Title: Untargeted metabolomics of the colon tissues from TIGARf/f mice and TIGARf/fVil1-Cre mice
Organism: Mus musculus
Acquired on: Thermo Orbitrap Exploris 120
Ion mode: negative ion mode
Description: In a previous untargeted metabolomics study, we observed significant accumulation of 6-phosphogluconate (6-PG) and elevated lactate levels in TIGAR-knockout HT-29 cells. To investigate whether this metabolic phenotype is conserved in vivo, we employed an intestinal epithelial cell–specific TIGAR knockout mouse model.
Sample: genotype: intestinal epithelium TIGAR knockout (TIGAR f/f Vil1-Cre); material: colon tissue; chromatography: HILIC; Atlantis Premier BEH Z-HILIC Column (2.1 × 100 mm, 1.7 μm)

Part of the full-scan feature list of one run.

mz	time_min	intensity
168.9894	0.02	2.0e6
112.0517	0.02	1.8e6
128.0353	0.02	5.0e5
89.0244	0.03	1.6e6
89.0244	0.04	1.8e6
126.9051	0.07	3.5e5
83.0251	0.07	3.6e5
112.0517	0.08	1.9e6
83.0251	0.10	3.6e5
143.9915	0.11	3.6e5
89.0244	0.11	1.7e6
83.0251	0.11	3.7e5
128.0353	0.12	5.1e5
143.9915	0.13	3.5e5
168.9894	0.14	1.9e6
89.0244	0.15	1.7e6
83.0251	0.16	3.6e5
126.9050	0.17	3.8e5
89.0244	0.18	1.7e6
112.0517	0.19	1.8e6
128.0353	0.19	5.0e5
141.0170	0.20	1.8e6
85.0043	0.20	3.7e5
168.9893	0.22	1.8e6
112.0517	0.24	1.7e6
85.0043	0.26	3.8e5
89.0244	0.28	1.7e6
89.0244	0.29	1.6e6
143.9915	0.29	3.5e5
89.0244	0.30	1.8e6
83.0251	0.31	3.5e5
168.9893	0.33	1.9e6
915.5988	0.33	8.9e5
91.0220	0.33	3.9e5
655.4215	0.33	2.7e6
141.0169	0.33	1.8e6
387.1557	0.33	4.5e5
73.0295	0.33	3.6e5
443.2470	0.34	3.6e6
661.4389	0.34	2.8e6
407.2951	0.34	1.5e6
659.1659	0.34	1.5e6
723.1783	0.34	9.9e5
489.2599	0.34	9.7e5
457.2493	0.34	7.4e5
531.1410	0.34	7.0e5
339.2323	0.34	5.5e5
787.1907	0.34	5.1e5
564.3441	0.34	4.6e5
134.0472	0.34	4.3e5
611.1482	0.34	4.2e5
718.4170	0.34	3.8e5
534.2625	0.34	1.8e6
595.1535	0.34	1.6e6
165.0409	0.34	1.1e6
417.3219	0.34	7.4e5
947.5722	0.34	7.3e5
149.0095	0.34	7.3e5
969.5539	0.34	6.8e5
461.3632	0.34	5.0e5
518.2673	0.34	5.0e5
845.5319	0.34	4.9e5
571.2598	0.34	4.4e5
327.1458	0.34	4.0e5
458.2577	0.34	4.0e5
463.0118	0.34	3.5e5
439.3060	0.34	3.7e6
817.5026	0.34	2.4e6
91.0221	0.34	1.9e6
389.2903	0.34	1.8e6
434.2656	0.34	1.7e6
462.2049	0.34	1.6e6
433.2143	0.34	1.5e6
843.5176	0.34	1.3e6
461.2904	0.34	1.2e6
388.1546	0.34	1.1e6
513.3218	0.34	8.6e5
116.9286	0.34	8.6e5
277.1661	0.34	7.6e5
371.0654	0.34	7.5e5
462.2940	0.34	6.5e5
390.2392	0.34	5.6e5
463.3062	0.34	5.5e5
447.0633	0.34	5.4e5
433.1401	0.34	5.1e5
118.3215	0.34	5.1e5
225.0076	0.34	5.0e5
505.2716	0.34	4.7e5
465.3218	0.34	4.1e5
134.8947	0.34	3.8e5
465.3042	0.35	2.3e6
841.5022	0.35	2.0e6
267.1425	0.35	1.9e6
459.2302	0.35	1.6e6
819.5182	0.35	1.5e6
373.0445	0.35	1.0e6
795.5148	0.35	4.6e5
501.3585	0.35	3.9e5
534.1978	0.35	3.7e5
515.3377	0.35	2.3e6
387.2512	0.35	2.3e6
337.3112	0.35	2.1e6
475.2615	0.35	2.0e6
413.2670	0.35	2.0e6
250.1449	0.35	1.8e6
361.3104	0.35	1.2e6
411.2512	0.35	1.1e6
88.0404	0.35	9.5e5
235.1703	0.35	9.1e5
365.2669	0.35	8.1e5
219.1754	0.35	7.4e5
517.3532	0.36	2.9e6
656.5004	0.36	1.7e6
335.2956	0.36	1.4e6
793.5024	0.36	1.1e6
299.0264	0.36	7.6e5
627.4995	0.36	7.3e5
659.5251	0.36	6.7e5
537.2622	0.36	5.1e5
295.2642	0.36	3.3e6
607.4707	0.36	2.8e6
695.4524	0.36	2.0e6
297.0470	0.36	1.9e6
409.2355	0.36	1.8e6
678.4846	0.36	1.5e6
222.1581	0.36	1.3e6
167.1441	0.36	1.3e6
75.8083	0.36	1.1e6
412.2101	0.37	3.4e6
631.4713	0.37	2.7e6
605.4551	0.37	2.0e6
479.2836	0.37	1.6e6
341.2691	0.37	1.6e6
191.1805	0.37	2.1e6
629.4550	0.37	1.9e6
395.2432	0.37	1.8e6
864.5755	0.37	1.2e6
293.2485	0.37	1.1e6
585.4862	0.37	1.0e6
293.1792	0.38	2.9e6
229.1961	0.38	2.9e6
224.0279	0.38	2.7e6
267.1139	0.38	2.1e6
559.4716	0.38	1.7e6
205.1962	0.38	1.7e6
606.9065	0.38	1.5e6
70.3124	0.38	1.4e6
328.2298	0.38	1.0e6
75.8086	0.38	1.3e6
379.2252	0.38	9.6e5
184.9843	0.39	2.1e6
583.4709	0.39	1.8e6
285.2709	0.39	1.1e6
297.1134	0.39	3.6e6
251.2017	0.39	3.4e6
557.4562	0.39	2.8e6
149.0608	0.39	2.5e6
345.2430	0.39	2.2e6
482.2867	0.39	1.8e6
669.4370	0.39	1.0e6
388.2099	0.39	1.7e6
313.2752	0.39	7.8e5
165.0409	0.40	3.7e6
323.2592	0.40	2.2e6
249.1860	0.40	2.2e6
299.2016	0.40	2.2e6
581.4549	0.40	2.1e6
149.0096	0.40	2.0e6
390.2679	0.40	1.9e6
555.4402	0.40	1.0e6
358.2416	0.40	9.3e5
347.2585	0.40	2.9e6
245.1910	0.40	2.0e6
291.1968	0.40	1.6e6
239.2017	0.40	1.6e6
722.5127	0.40	1.1e6
256.2321	0.40	1.0e6
99.0452	0.40	7.5e5
410.2367	0.41	3.4e6
343.2271	0.41	2.5e6
283.1103	0.41	1.1e6
407.2563	0.41	1.1e6
362.2367	0.41	2.2e6
386.2375	0.41	2.1e6
388.2522	0.41	1.8e6
217.9764	0.41	1.7e6
252.2050	0.41	6.1e5
234.9837	0.42	3.0e6
135.0452	0.42	2.3e6
287.1652	0.42	2.0e6
317.2123	0.42	1.9e6
223.1340	0.42	1.0e6
445.1865	0.42	9.4e5
865.5786	0.42	7.7e5
748.5282	0.42	5.7e5
237.1860	0.42	2.3e6
195.1390	0.42	2.2e6
207.1390	0.42	1.8e6
169.0870	0.42	1.7e6
790.5604	0.42	1.6e6
239.1289	0.42	1.5e6
146.0247	0.42	1.3e6
818.5915	0.42	1.1e6
325.1574	0.42	9.8e5
277.1808	0.43	5.4e5
168.9894	0.43	2.6e6
89.0244	0.43	2.4e6
138.0197	0.43	2.3e6
285.2435	0.43	1.8e6
211.1703	0.43	1.8e6
178.0510	0.43	7.1e5
282.2156	0.43	6.2e5
136.0166	0.43	4.5e5
816.5761	0.43	2.6e6
255.1966	0.43	1.6e6
283.2278	0.43	8.1e5
94.0047	0.43	6.4e5
535.3638	0.43	4.8e5
197.1547	0.44	3.5e6
842.5903	0.44	1.7e6
244.1012	0.44	1.3e6
814.5604	0.44	1.1e6
235.1703	0.44	8.7e5
226.0986	0.44	7.0e5
819.5943	0.44	6.8e5
312.2262	0.44	6.1e5
251.0958	0.44	5.6e5
722.5126	0.44	5.2e5
413.2671	0.44	3.7e5
257.1396	0.44	3.6e5
281.2123	0.44	3.2e6
409.2721	0.44	1.2e6
179.1078	0.44	1.1e6
866.5914	0.44	1.0e6
262.1482	0.44	6.6e5
299.1417	0.44	6.2e5
608.3571	0.44	5.7e5
365.2677	0.44	5.1e5
289.1591	0.44	4.8e5
217.1962	0.44	3.8e5
423.2513	0.44	3.7e5
447.3477	0.44	3.6e5
249.1531	0.45	3.6e6
249.1495	0.45	1.6e6
261.1860	0.45	1.3e6
361.1992	0.45	7.7e5
224.1657	0.45	5.9e5
84.9907	0.45	1.2e6
257.2122	0.45	1.0e6
105.9895	0.45	7.1e5
135.1180	0.45	6.3e5
791.5634	0.45	5.9e5
174.0560	0.45	5.0e5
423.2383	0.45	4.7e5
359.2255	0.45	3.7e5
680.4141	0.45	3.6e5
267.1966	0.46	3.0e6
183.0047	0.46	2.2e6
323.1865	0.46	2.1e6
187.0877	0.46	1.8e6
630.3412	0.46	1.4e6
596.3571	0.46	1.0e6
843.5944	0.46	7.7e5
253.1810	0.46	7.4e5
433.3320	0.46	7.3e5
869.6102	0.46	5.1e5
606.3412	0.46	4.8e5
540.2938	0.46	4.6e5
652.3830	0.46	4.0e5
158.1186	0.46	4.0e5
219.1390	0.46	3.7e5
624.3881	0.46	3.6e5
441.3007	0.46	3.6e5
328.2130	0.46	3.4e6
248.1326	0.46	3.0e6
214.0986	0.46	2.2e6
315.2541	0.46	2.2e6
469.2957	0.46	1.1e6
275.1437	0.46	9.0e5
146.9660	0.46	8.9e5
291.0004	0.46	6.0e5
345.2101	0.46	5.1e5
255.1239	0.46	3.5e5
214.1449	0.47	3.2e6
93.0094	0.47	2.2e6
183.1390	0.47	2.2e6
131.0714	0.47	1.7e6
251.1653	0.47	4.8e5
333.0076	0.47	3.6e5
227.1653	0.47	1.4e6
235.1373	0.47	1.1e6
337.0388	0.47	1.0e6
261.1132	0.47	7.8e5
245.0125	0.47	6.5e5
209.0676	0.47	5.0e5
514.2631	0.47	4.7e5
631.3446	0.47	4.5e5
271.1091	0.47	3.8e5
205.1234	0.47	3.5e5
311.2228	0.48	3.1e6
221.1547	0.48	2.7e6
329.1065	0.48	2.1e6
305.1759	0.48	2.0e6
309.1708	0.48	1.3e6
215.0020	0.48	1.2e6
265.1809	0.48	9.7e5
272.0962	0.48	9.6e5
230.9969	0.48	7.0e5
472.2186	0.48	5.6e5
220.1468	0.48	4.5e5
597.3604	0.48	4.2e5
470.2991	0.48	3.9e5
200.9863	0.48	3.6e5
243.1966	0.48	2.6e6
109.0295	0.48	6.9e5
169.1234	0.48	1.8e6
99.0088	0.48	1.1e6
485.3269	0.48	1.0e6
225.0076	0.48	8.5e5
664.3810	0.48	6.6e5
234.1169	0.48	5.4e5
636.4245	0.48	5.1e5
458.3354	0.49	1.8e6
239.1263	0.49	1.3e6
152.9764	0.49	1.1e6
585.3521	0.49	9.3e5
181.1234	0.49	4.9e5
501.3218	0.49	8.7e5
379.2484	0.49	8.3e5
487.3426	0.49	8.1e5
834.5280	0.49	7.1e5
501.2999	0.49	6.9e5
479.2642	0.49	5.4e5
260.1438	0.49	4.2e5
473.3269	0.50	3.1e6
608.3936	0.50	1.6e6
225.1860	0.50	1.2e6
225.1496	0.50	1.2e6
606.3779	0.50	1.2e6
72.9931	0.50	1.2e6
245.0489	0.50	1.1e6
883.5343	0.50	9.5e5
237.1496	0.50	9.1e5
229.1809	0.50	8.2e5
583.3596	0.50	8.1e5
349.2014	0.50	7.7e5
596.3933	0.50	7.5e5
291.1384	0.50	7.1e5
652.4558	0.50	6.7e5
530.2891	0.50	6.7e5
215.1289	0.50	5.9e5
244.1376	0.50	5.5e5
628.3621	0.50	4.5e5
74.0247	0.50	4.1e5
776.5811	0.50	4.0e5
583.3367	0.50	4.0e5
531.2726	0.50	3.6e6
557.3206	0.50	2.5e6
604.3626	0.50	2.0e6
511.3041	0.50	1.7e6
885.5497	0.50	1.6e6
557.2890	0.50	1.4e6
857.5186	0.50	1.4e6
626.3465	0.50	1.3e6
187.0070	0.50	1.2e6
556.3046	0.50	1.2e6
270.2075	0.50	1.2e6
201.1496	0.50	1.2e6
155.1078	0.50	1.1e6
220.1013	0.50	1.1e6
341.1963	0.50	1.0e6
273.1344	0.50	9.5e5
566.3824	0.50	9.2e5
559.3044	0.50	8.1e5
880.4981	0.50	7.8e5
283.1915	0.50	7.3e5
449.2903	0.50	6.2e5
630.3774	0.50	5.8e5
584.3592	0.50	5.2e5
610.4092	0.50	4.9e5
377.2331	0.50	4.3e5
403.2486	0.50	4.0e5
503.2649	0.50	4.0e5
235.1340	0.50	3.9e5
199.1339	0.51	2.6e6
563.3468	0.51	2.3e6
335.2224	0.51	1.9e6
538.3511	0.51	1.9e6
533.2884	0.51	1.4e6
481.2570	0.51	1.3e6
846.5498	0.51	1.2e6
504.2733	0.51	1.1e6
355.2484	0.51	9.2e5
167.1077	0.51	8.0e5
129.0557	0.51	7.9e5
566.3461	0.51	7.3e5
241.1445	0.51	6.6e5
317.2122	0.51	6.5e5
810.5288	0.51	5.4e5
395.2434	0.51	5.1e5
